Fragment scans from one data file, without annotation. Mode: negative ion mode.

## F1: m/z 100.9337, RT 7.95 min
main peaks, above 15% of base peak: 55.019 / 59.014 / 71.014 / 73.030 / 100.934

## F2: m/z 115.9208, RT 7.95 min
other peaks, below 15%: 113.926 | main peaks, above 15% of base peak: 115.921

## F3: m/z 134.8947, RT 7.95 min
other peaks, below 15%: 134.866 / 134.916 / 134.922 / 134.939 | main peaks, above 15% of base peak: 134.895

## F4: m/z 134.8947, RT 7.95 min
other peaks, below 15%: 134.866 / 134.916 / 134.921 / 134.939 | main peaks, above 15% of base peak: 134.895

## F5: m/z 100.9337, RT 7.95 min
main peaks, above 15% of base peak: 100.934

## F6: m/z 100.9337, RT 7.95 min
other peaks, below 15%: 57.993 | main peaks, above 15% of base peak: 59.014 / 71.014 / 73.030 / 100.934

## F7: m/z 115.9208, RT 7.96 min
other peaks, below 15%: 99.926 | main peaks, above 15% of base peak: 115.921

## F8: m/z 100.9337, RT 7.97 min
main peaks, above 15% of base peak: 59.014 / 71.014 / 73.030 / 100.934

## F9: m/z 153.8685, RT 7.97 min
main peaks, above 15% of base peak: 153.869

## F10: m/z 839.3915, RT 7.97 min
other peaks, below 15%: 175.028 / 202.079 / 334.109 / 336.125 / 351.111 / 352.118 / 511.151 / 627.178 / 669.226 / 670.233 / 702.254 / 739.304 / 770.322 | main peaks, above 15% of base peak: 701.252 / 839.392

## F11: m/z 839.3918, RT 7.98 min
other peaks, below 15%: 175.025 / 175.074 / 176.033 / 189.041 / 200.033 / 238.048 / 267.051 / 336.121 / 351.104 / 449.148 / 493.135 / 511.146 / 627.171 / 669.217 / 670.225 / 702.245 / 739.295 | main peaks, above 15% of base peak: 334.105 / 701.243

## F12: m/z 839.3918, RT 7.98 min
main peaks, above 15% of base peak: 701.251

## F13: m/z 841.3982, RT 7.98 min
main peaks, above 15% of base peak: 839.392 / 841.398

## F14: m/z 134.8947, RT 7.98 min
other peaks, below 15%: 134.866 / 134.916 / 134.922 / 135.042 | main peaks, above 15% of base peak: 134.895

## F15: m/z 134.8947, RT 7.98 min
other peaks, below 15%: 134.867 / 135.042 | main peaks, above 15% of base peak: 134.895

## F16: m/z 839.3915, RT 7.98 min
other peaks, below 15%: 175.028 / 334.109 / 336.125 / 351.111 / 352.118 / 511.152 / 627.179 / 669.226 / 670.233 / 702.255 / 739.305 / 770.323 | main peaks, above 15% of base peak: 701.253 / 839.393

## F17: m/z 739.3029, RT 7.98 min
main peaks, above 15% of base peak: 739.303

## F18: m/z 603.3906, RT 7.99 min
main peaks, above 15% of base peak: 202.079 / 603.390

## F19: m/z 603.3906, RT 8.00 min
main peaks, above 15% of base peak: 202.079 / 603.390

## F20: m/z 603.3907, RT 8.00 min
main peaks, above 15% of base peak: 603.391

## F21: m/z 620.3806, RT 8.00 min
main peaks, above 15% of base peak: 620.381

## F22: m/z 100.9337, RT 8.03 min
main peaks, above 15% of base peak: 59.014 / 71.014 / 73.030 / 100.934

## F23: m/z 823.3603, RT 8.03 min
other peaks, below 15%: 216.030 / 348.086 / 572.158 / 616.150 / 641.230 / 642.216 / 657.224 / 667.209 / 686.223 / 755.292 | main peaks, above 15% of base peak: 685.220 / 754.290 / 823.360

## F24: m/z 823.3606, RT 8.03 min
other peaks, below 15%: 190.051 / 216.031 / 686.224 / 755.293 | main peaks, above 15% of base peak: 685.221 / 754.291

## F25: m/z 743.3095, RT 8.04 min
main peaks, above 15% of base peak: 743.309

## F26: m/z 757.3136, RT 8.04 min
main peaks, above 15% of base peak: 757.314

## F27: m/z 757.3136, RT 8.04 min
other peaks, below 15%: 309.104 / 323.117 | main peaks, above 15% of base peak: 173.036 / 202.087 / 351.135 / 688.239

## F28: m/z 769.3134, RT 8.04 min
main peaks, above 15% of base peak: 769.313

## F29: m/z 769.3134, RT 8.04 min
other peaks, below 15%: 175.028 / 176.036 / 189.044 / 332.094 / 351.112 / 364.120 / 525.168 / 669.226 / 701.248 / 769.314 | main peaks, above 15% of base peak: 334.110 / 336.125 / 685.221 / 700.245

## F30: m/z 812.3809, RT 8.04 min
main peaks, above 15% of base peak: 812.381

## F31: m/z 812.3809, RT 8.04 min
other peaks, below 15%: 643.221 / 744.314 | main peaks, above 15% of base peak: 642.214 / 674.240 / 743.311

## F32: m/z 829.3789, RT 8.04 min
main peaks, above 15% of base peak: 176.035 / 352.119 / 353.124

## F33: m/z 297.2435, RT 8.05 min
main peaks, above 15% of base peak: 297.243

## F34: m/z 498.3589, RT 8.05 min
main peaks, above 15% of base peak: 498.359

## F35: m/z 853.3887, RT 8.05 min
other peaks, below 15%: 147.033 / 176.034 / 202.079 / 465.139 / 504.201 / 505.173 / 521.202 / 613.144 / 627.160 / 639.158 / 679.228 / 697.237 / 767.310 | main peaks, above 15% of base peak: 175.028 / 506.179 / 520.195 / 766.308 / 835.379 / 853.389

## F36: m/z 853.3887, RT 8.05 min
other peaks, below 15%: 147.033 / 176.034 / 202.079 / 465.139 / 504.202 / 521.202 / 613.145 / 627.160 / 639.158 / 679.228 / 697.238 / 767.310 | main peaks, above 15% of base peak: 175.028 / 506.179 / 520.194 / 766.308 / 835.378 / 853.389

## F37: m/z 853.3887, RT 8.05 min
other peaks, below 15%: 147.033 / 176.034 / 202.079 / 465.139 / 504.201 / 521.202 / 613.144 / 639.157 / 679.227 / 697.238 / 767.311 | main peaks, above 15% of base peak: 175.028 / 506.179 / 520.195 / 766.308 / 835.378 / 853.389

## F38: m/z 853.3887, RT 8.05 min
other peaks, below 15%: 147.033 / 176.034 / 465.139 / 504.202 / 639.156 / 697.236 / 767.309 | main peaks, above 15% of base peak: 175.027 / 506.178 / 520.194 / 766.307 / 835.378 / 853.388

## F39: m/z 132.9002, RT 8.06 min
main peaks, above 15% of base peak: 132.900

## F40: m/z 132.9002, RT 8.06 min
other peaks, below 15%: 97.931 | main peaks, above 15% of base peak: 115.921 / 132.900
